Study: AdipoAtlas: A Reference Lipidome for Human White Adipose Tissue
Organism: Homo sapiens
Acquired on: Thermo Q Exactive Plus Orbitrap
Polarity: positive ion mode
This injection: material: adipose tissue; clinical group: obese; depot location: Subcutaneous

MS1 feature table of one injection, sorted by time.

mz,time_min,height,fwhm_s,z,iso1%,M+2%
151.108,5.80,2.5e5,6,-,-,-
317.259,5.80,2.6e5,6,1,33,-
524.275,5.81,3.6e5,7,-,-,-
800.023,5.81,2.2e5,18,1,21,-
504.308,5.82,3.7e5,8,-,-,-
672.453,5.82,3.5e5,6,1,50,-
733.984,5.82,2.0e5,19,-,-,-
224.128,5.83,1.6e6,6,1,16,-
500.666,5.83,2.0e5,5,-,-,-
216.097,5.84,4.0e5,37,-,-,-
482.325,5.85,2.0e6,9,1,23,3
445.288,5.85,1.3e6,7,2,44,-
763.493,5.85,1.3e6,27,2,73,-
474.793,5.85,4.1e5,22,2,39,-
500.277,5.85,2.7e5,11,-,-,-
480.309,5.86,2.3e6,9,1,26,-
754.617,5.86,3.7e5,7,-,-,-
509.335,5.86,3.5e5,8,1,23,-
486.347,5.86,3.3e5,8,-,-,-
180.979,5.87,1.4e6,24,-,-,-
441.264,5.87,2.0e5,5,-,-,-
158.081,5.87,5.3e5,9,-,-,-
365.278,5.88,1.5e6,6,1,19,-
753.614,5.88,8.2e5,7,-,-,-
240.232,5.88,5.7e5,6,1,22,-
381.252,5.88,4.0e5,6,1,27,-
203.032,5.90,3.9e5,9,-,-,-
777.508,5.91,4.5e5,37,-,-,-
515.341,5.91,3.1e5,17,-,-,-
539.026,5.91,1.9e5,14,-,-,-
263.044,5.92,2.0e6,7,1,9,-
182.103,5.92,1.8e6,7,1,8,-
165.076,5.93,2.7e6,7,1,6,-
262.060,5.93,4.4e5,6,-,-,-
214.085,5.93,4.0e5,6,-,-,-
216.160,5.93,2.1e5,7,-,-,-
487.390,5.93,1.9e6,5,1,32,5
478.293,5.93,1.3e6,8,1,23,-
474.291,5.93,9.6e5,24,-,-,-
786.007,5.93,5.0e5,9,1,22,-
534.053,5.93,2.7e5,4,-,-,-
778.512,5.93,2.0e5,9,-,-,-
170.129,5.94,5.5e5,133,-,-,-
286.311,5.94,1.9e5,4,-,-,-
217.089,5.95,3.6e5,90,-,-,-
214.095,5.95,3.4e5,12,-,-,-
778.010,5.96,3.5e5,30,-,-,-
533.719,5.96,2.7e5,6,-,-,-
454.293,5.97,8.2e5,5,1,25,-
719.466,5.97,7.7e5,10,2,71,-
785.506,5.97,6.0e5,8,1,41,-
529.682,5.97,3.0e5,7,-,-,-
487.299,5.98,1.7e6,5,2,52,-
496.304,5.98,4.1e5,7,2,40,-
302.196,5.98,3.9e5,4,1,21,-
799.521,5.98,2.5e5,16,-,-,-
543.313,5.98,2.2e5,4,-,-,-
467.302,5.99,2.2e5,4,-,-,-
489.777,6.00,3.7e5,3,-,-,-
224.038,6.00,2.3e5,2,-,-,-
222.005,6.01,2.4e6,3,-,-,-
198.989,6.01,1.6e6,3,-,-,-
209.040,6.01,1.2e6,3,-,-,-
245.079,6.01,7.7e5,9,-,-,-
198.951,6.01,6.5e5,4,-,-,-
218.937,6.01,5.4e5,2,-,-,-
173.079,6.01,4.8e5,5,-,-,-
153.064,6.01,4.7e5,3,-,-,-
165.001,6.01,3.7e5,3,-,-,-
206.028,6.01,3.6e5,2,-,-,-
162.907,6.01,3.3e5,3,-,-,-
338.968,6.01,3.2e5,3,-,-,-
366.281,6.01,2.9e5,2,-,-,-
200.947,6.01,2.8e5,2,-,-,-
185.959,6.01,2.6e5,3,-,-,-
215.126,6.01,2.3e5,4,-,-,-
765.970,6.01,2.2e5,3,2,99,-
240.016,6.01,2.2e5,2,-,-,-
285.026,6.01,2.1e5,3,-,-,-
184.972,6.01,1.9e5,2,-,-,-
247.004,6.02,1.9e6,3,-,-,-
164.921,6.02,1.2e6,3,-,-,-
157.084,6.02,1.1e6,5,-,-,-
281.952,6.02,8.2e5,3,-,-,-
174.014,6.02,6.0e5,3,-,-,-
185.115,6.02,5.4e5,5,-,-,-
189.073,6.02,5.2e5,8,-,-,-
285.949,6.02,3.6e5,3,-,-,-
457.233,6.02,2.9e5,2,-,-,-
724.923,6.02,2.9e5,2,-,-,-
479.246,6.02,2.9e5,3,-,-,-
244.954,6.03,2.4e6,3,-,-,-
271.973,6.03,1.7e6,3,-,-,-
282.950,6.03,1.3e6,5,-,-,-
228.984,6.03,1.3e6,3,-,-,-
408.960,6.03,1.1e6,3,-,-,-
364.953,6.03,8.4e5,3,-,-,-
367.952,6.03,8.0e5,4,-,-,-
517.982,6.03,7.2e5,3,-,-,-
246.951,6.03,7.1e5,4,-,-,-
326.957,6.03,6.4e5,3,-,-,-
246.924,6.03,5.3e5,3,-,-,-
184.889,6.03,5.3e5,5,-,-,-
556.996,6.03,5.1e5,2,-,-,-
299.009,6.03,3.9e5,2,-,-,-
217.105,6.03,3.0e5,2,-,-,-
362.957,6.04,2.3e6,4,-,-,-
186.988,6.04,1.9e6,10,-,-,-
329.007,6.04,1.6e6,3,-,-,-
448.979,6.04,1.5e6,5,-,-,-
736.962,6.04,1.5e6,4,-,-,-
727.957,6.04,1.4e6,3,-,-,-
468.972,6.04,1.3e6,4,-,-,-
444.960,6.04,1.2e6,3,-,-,-
277.098,6.04,9.8e5,5,-,-,-
654.959,6.04,9.5e5,12,-,-,-
411.010,6.04,9.3e5,6,-,-,-
572.956,6.04,9.3e5,13,-,-,-
612.985,6.04,9.0e5,2,-,-,-
363.955,6.04,7.0e5,3,-,-,-
901.972,6.04,6.8e5,3,-,-,-
392.990,6.04,6.6e5,3,-,-,-
410.957,6.04,3.5e5,2,-,-,-
677.978,6.05,2.6e6,9,2,57,-
1064.975,6.05,1.5e6,3,-,-,-
755.000,6.05,1.3e6,13,-,-,-
686.956,6.05,1.1e6,4,-,-,-
435.979,6.05,1.1e6,6,-,-,-
768.959,6.05,9.1e5,3,-,-,-
544.984,6.05,8.5e5,10,-,-,-
599.985,6.05,8.4e5,4,-,-,-
618.978,6.05,8.3e5,3,-,-,-
872.997,6.05,7.7e5,2,-,-,-
597.034,6.05,7.1e5,3,-,-,-
923.986,6.05,6.9e5,3,-,-,-
572.967,6.05,6.8e5,4,-,-,-
575.017,6.05,5.7e5,4,-,-,-
171.099,6.05,5.3e5,5,-,-,-
502.981,6.06,1.5e6,10,-,-,-
530.982,6.06,9.4e5,16,-,-,-
900.968,6.06,2.7e6,13,-,-,-
433.019,6.06,2.5e6,4,-,-,-
718.979,6.06,1.9e6,4,-,-,-
800.982,6.06,1.2e6,10,-,-,-
708.990,6.06,1.2e6,12,-,-,-
760.482,6.06,6.3e5,4,-,-,-
690.970,6.06,5.3e5,4,-,-,-
172.980,6.07,2.4e6,13,-,-,-
1036.001,6.07,1.9e6,6,-,-,-
269.013,6.07,1.9e6,5,-,-,-
597.035,6.07,1.8e6,4,-,-,-
872.496,6.07,1.7e6,11,-,-,-
836.012,6.07,1.7e6,8,-,-,-
269.142,6.07,1.7e6,9,-,-,-
795.512,6.07,1.4e6,10,-,-,-
350.983,6.07,1.1e6,7,-,-,-
1077.504,6.07,9.8e5,6,-,-,-
666.002,6.07,9.5e5,12,-,-,-
493.013,6.07,9.2e5,5,-,-,-
432.985,6.08,1.3e6,12,-,-,-
1089.364,6.08,1.3e6,4,-,-,-
1041.020,6.08,1.1e6,9,-,-,-
1049.532,6.08,1.1e6,3,-,-,-
995.501,6.08,1.1e6,11,2,72,-
754.511,6.08,1.1e6,4,-,-,-
840.012,6.08,1.1e6,5,-,-,-
514.981,6.08,9.9e5,11,-,-,-
501.995,6.08,8.5e5,12,-,-,-
1010.034,6.08,8.5e5,5,-,-,-
353.976,6.08,8.3e5,6,-,-,-
768.447,6.08,8.1e5,5,-,-,-
719.481,6.08,7.8e5,4,-,-,-
762.521,6.08,7.2e5,10,-,-,-
967.027,6.09,2.7e6,5,-,-,-
514.987,6.09,2.3e6,6,-,-,-
269.010,6.09,2.3e6,12,-,-,-
283.014,6.09,1.1e6,12,-,-,-
238.067,6.09,1.0e6,14,-,-,-
490.963,6.09,9.2e5,16,-,-,-
1118.506,6.09,7.8e5,4,-,-,-
911.007,6.10,2.0e6,12,-,-,-
1062.029,6.10,1.8e6,3,-,-,-
436.012,6.10,1.4e6,11,-,-,-
1007.361,6.10,1.4e6,6,-,-,-
1144.033,6.10,1.4e6,7,-,-,-
672.006,6.10,1.4e6,8,-,-,-
1123.023,6.10,1.0e6,6,-,-,-
667.989,6.10,9.1e5,6,-,-,-
234.056,6.10,6.8e5,6,-,-,-
842.485,6.10,5.7e5,4,-,-,-
829.004,6.11,2.4e6,12,-,-,-
597.513,6.11,2.3e6,6,-,-,-
1061.695,6.11,2.1e6,6,-,-,-
1143.699,6.11,1.6e6,6,-,-,-
959.017,6.11,1.6e6,6,-,-,-
187.005,6.11,8.9e5,6,-,-,-
186.912,6.11,8.2e5,13,-,-,-
201.011,6.11,6.5e5,9,-,-,-
228.022,6.11,4.8e5,5,-,-,-
1171.534,6.12,2.6e6,6,-,-,-
672.997,6.12,2.5e6,8,-,-,-
1118.004,6.12,1.8e6,7,-,-,-
818.965,6.12,1.8e6,11,-,-,-
795.010,6.12,1.7e6,10,-,-,-
993.010,6.12,1.6e6,9,-,-,-
1116.364,6.12,1.5e6,7,-,-,-
954.499,6.12,1.4e6,11,-,-,-
952.357,6.12,9.3e5,3,-,-,-
918.517,6.12,9.1e5,5,-,-,-
928.031,6.12,8.9e5,3,-,-,-
529.024,6.12,8.8e5,7,-,-,-
354.009,6.12,8.7e5,11,-,-,-
447.020,6.12,8.0e5,7,-,-,-
1036.503,6.12,7.9e5,10,-,-,-
187.079,6.12,7.8e5,12,-,-,-
187.022,6.12,5.6e5,6,-,-,-
169.751,6.12,4.9e5,10,-,-,-
350.788,6.12,4.9e5,12,-,-,-
351.216,6.12,4.5e5,8,-,-,-
871.994,6.12,2.7e6,7,1,48,-
1034.360,6.12,1.6e6,5,3,107,-
682.022,6.12,1.6e6,7,-,-,-
220.167,6.12,1.4e6,3,-,-,-
721.519,6.12,1.4e6,7,-,-,-
1144.367,6.12,1.2e6,4,-,-,-
1082.021,6.12,1.1e6,7,-,-,-
837.003,6.12,8.0e5,14,-,-,-
499.983,6.12,7.0e5,6,-,-,-
1075.013,6.12,6.9e5,10,-,-,-
713.007,6.13,2.2e6,4,-,-,-
1135.681,6.13,1.2e6,3,-,-,-
639.015,6.13,1.1e6,9,-,-,-
556.009,6.13,1.0e6,7,-,-,-
189.002,6.13,9.7e5,11,-,-,-
877.515,6.13,9.5e5,6,-,-,-
626.487,6.14,2.7e6,6,-,-,-
432.992,6.14,2.5e6,6,-,-,-
544.484,6.14,2.3e6,12,-,-,-
953.998,6.14,2.1e6,9,-,-,-
600.019,6.14,1.6e6,7,-,-,-
1077.003,6.14,1.3e6,8,-,-,-
676.005,6.14,9.3e5,3,-,-,-
719.480,6.14,7.6e5,7,-,-,-
185.115,6.14,5.7e5,3,-,-,-
912.011,6.14,5.0e5,4,-,-,-
877.013,6.15,1.9e6,5,-,-,-
831.494,6.15,1.7e6,12,2,57,-
1091.035,6.15,1.6e6,7,-,-,-
754.009,6.15,1.4e6,12,-,-,-
926.527,6.15,1.3e6,8,-,-,-
499.075,6.15,9.4e5,6,-,-,-
479.246,6.15,6.8e5,9,-,-,-
187.078,6.15,6.2e5,15,-,-,-
351.018,6.16,1.1e6,9,-,-,-
269.026,6.16,9.4e5,5,-,-,-
581.078,6.16,9.3e5,4,-,-,-
994.999,6.17,1.9e6,9,-,-,-
340.057,6.17,1.9e6,15,-,-,-
258.054,6.17,1.8e6,8,-,-,-
759.981,6.17,1.8e6,10,-,-,-
268.983,6.17,1.8e6,10,-,-,-
269.013,6.17,1.7e6,4,-,-,-
400.078,6.17,1.6e6,11,-,-,-
554.973,6.17,1.6e6,4,-,-,-
231.084,6.17,1.5e6,4,-,-,-
918.015,6.17,1.2e6,9,-,-,-
637.478,6.17,1.1e6,7,-,-,-
186.986,6.17,1.1e6,10,-,-,-
882.985,6.17,1.0e6,4,-,-,-
838.572,6.17,9.5e5,7,1,74,-
365.017,6.17,5.6e5,6,-,-,-
708.490,6.18,2.0e6,11,-,-,-
840.588,6.18,1.5e6,4,-,-,-
335.069,6.18,1.2e6,5,-,-,-
585.986,6.18,1.1e6,9,-,-,-
572.967,6.18,9.0e5,8,-,-,-
913.999,6.18,8.6e5,4,-,-,-
1000.018,6.18,8.1e5,3,-,-,-
392.990,6.18,6.9e5,9,-,-,-
758.008,6.18,5.3e5,7,-,-,-
350.992,6.19,2.7e6,12,-,-,-
982.972,6.19,1.7e6,13,-,-,-
596.476,6.19,1.5e6,3,-,-,-
187.002,6.19,1.4e6,8,-,-,-
417.072,6.19,8.7e5,7,-,-,-
363.955,6.19,7.1e5,10,-,-,-
253.975,6.19,7.0e5,5,-,-,-
870.299,6.19,5.9e5,6,-,-,-
526.964,6.19,1.1e6,17,-,-,-
444.961,6.19,1.0e6,13,-,-,-
514.992,6.19,9.2e5,3,-,-,-
269.031,6.19,9.1e5,2,-,-,-
768.959,6.19,8.6e5,8,-,-,-
419.992,6.19,8.0e5,11,-,-,-
353.976,6.19,6.7e5,7,-,-,-
474.993,6.19,6.6e5,5,-,-,-
187.013,6.19,6.1e5,4,-,-,-
190.003,6.19,5.0e5,4,-,-,-
919.006,6.19,4.2e5,5,-,-,-
536.974,6.19,3.6e5,5,-,-,-
515.029,6.20,1.4e6,5,-,-,-
852.552,6.20,1.1e6,9,1,72,-
612.985,6.20,9.2e5,7,-,-,-
517.982,6.20,9.1e5,6,-,-,-
268.966,6.20,8.4e5,11,-,-,-
1144.599,6.20,8.1e5,3,-,-,-
186.913,6.20,8.0e5,12,-,-,-
583.999,6.20,7.7e5,3,-,-,-
608.967,6.20,7.7e5,10,-,-,-
935.557,6.20,7.1e5,3,-,-,-
727.957,6.20,7.1e5,4,-,-,-
269.022,6.20,7.0e5,4,-,-,-
245.079,6.20,7.0e5,13,-,-,-
828.796,6.20,6.8e5,5,-,-,-
618.978,6.20,6.2e5,4,-,-,-
700.980,6.20,5.5e5,3,-,-,-
599.985,6.20,5.4e5,8,-,-,-
789.303,6.20,5.1e5,5,-,-,-
747.799,6.20,5.0e5,5,-,-,-
447.020,6.20,4.9e5,4,-,-,-
721.003,6.20,4.4e5,5,-,-,-
187.006,6.20,3.5e5,6,-,-,-
186.978,6.20,3.4e5,6,-,-,-
186.990,6.21,1.9e6,12,-,-,-
271.973,6.21,1.2e6,8,-,-,-
1142.585,6.21,9.3e5,6,-,-,-
787.794,6.21,9.2e5,4,2,65,-
408.960,6.21,8.9e5,8,-,-,-
981.597,6.21,7.4e5,5,-,-,-
850.961,6.21,6.7e5,3,-,-,-
301.141,6.21,6.2e5,9,-,-,-
427.991,6.21,6.1e5,8,-,-,-
228.022,6.21,5.9e5,7,-,-,-
326.957,6.21,5.2e5,5,-,-,-
746.792,6.21,4.8e5,3,-,-,-
410.957,6.21,4.2e5,5,-,-,-
528.959,6.21,3.8e5,6,-,-,-
591.998,6.21,3.4e5,5,-,-,-
894.560,6.22,2.7e6,5,1,47,-
1060.581,6.22,1.3e6,5,1,66,-
788.801,6.22,1.1e6,4,-,-,-
829.802,6.22,8.9e5,4,-,-,-
870.803,6.22,7.5e5,4,-,-,-
976.563,6.22,7.2e5,4,-,-,-
763.991,6.22,5.6e5,3,-,-,-
446.956,6.22,5.2e5,7,-,-,-
690.969,6.22,4.4e5,6,-,-,-
529.024,6.22,4.3e5,4,-,-,-
623.788,6.22,4.2e5,4,-,-,-
694.988,6.22,4.0e5,6,-,-,-
843.606,6.22,3.6e5,8,-,-,-
624.795,6.22,3.6e5,3,-,-,-
978.578,6.23,2.2e6,5,1,53,-
366.976,6.23,1.6e6,10,-,-,-
550.975,6.23,8.8e5,15,-,-,-
411.010,6.23,7.5e5,10,-,-,-
187.003,6.23,6.2e5,6,-,-,-
940.601,6.23,5.7e5,8,-,-,-
186.992,6.24,2.2e6,4,-,-,-
364.953,6.24,9.2e5,10,-,-,-
345.988,6.24,9.0e5,11,-,-,-
934.554,6.24,6.2e5,5,-,-,-
493.013,6.24,6.0e5,10,-,-,-
299.183,6.24,3.5e5,6,-,-,-
410.930,6.24,3.0e5,6,-,-,-
657.019,6.24,2.5e5,4,-,-,-
790.576,6.25,2.0e6,4,-,-,-
884.575,6.25,1.3e6,5,1,45,-
938.586,6.25,1.2e6,7,1,77,-
980.594,6.25,1.2e6,6,-,-,-
329.007,6.25,1.2e6,11,-,-,-
856.790,6.25,6.5e5,3,-,-,-
246.951,6.25,6.3e5,8,-,-,-
328.927,6.25,5.2e5,5,-,-,-
885.764,6.25,4.8e5,2,2,84,-
246.924,6.25,4.1e5,9,-,-,-
1048.581,6.25,3.7e5,5,-,-,-
215.126,6.25,2.7e5,8,-,-,-
348.895,6.25,2.2e5,4,-,-,-
802.572,6.25,2.5e6,7,1,63,-
158.027,6.25,1.8e6,3,-,-,-
855.570,6.25,8.7e5,6,-,-,-
733.785,6.25,8.4e5,5,2,63,-
936.570,6.25,7.0e5,5,-,-,-
844.763,6.25,6.2e5,4,2,89,-
511.790,6.25,4.0e5,6,-,-,-
1020.589,6.25,3.0e5,6,1,87,-
924.568,6.25,2.9e5,4,2,137,-
530.017,6.25,2.9e5,13,-,-,-
386.968,6.25,2.5e5,4,-,-,-
244.954,6.26,1.6e6,9,-,-,-
247.004,6.26,1.3e6,11,-,-,-
774.787,6.26,1.0e6,4,2,77,-
171.099,6.26,4.8e5,8,-,-,-
304.965,6.26,2.8e5,6,-,-,-
492.961,6.26,2.6e5,4,-,-,-
967.583,6.26,2.6e5,4,-,-,-
320.071,6.26,2.1e5,4,-,-,-
780.590,6.27,1.7e6,6,1,46,-
362.957,6.27,1.7e6,13,-,-,-
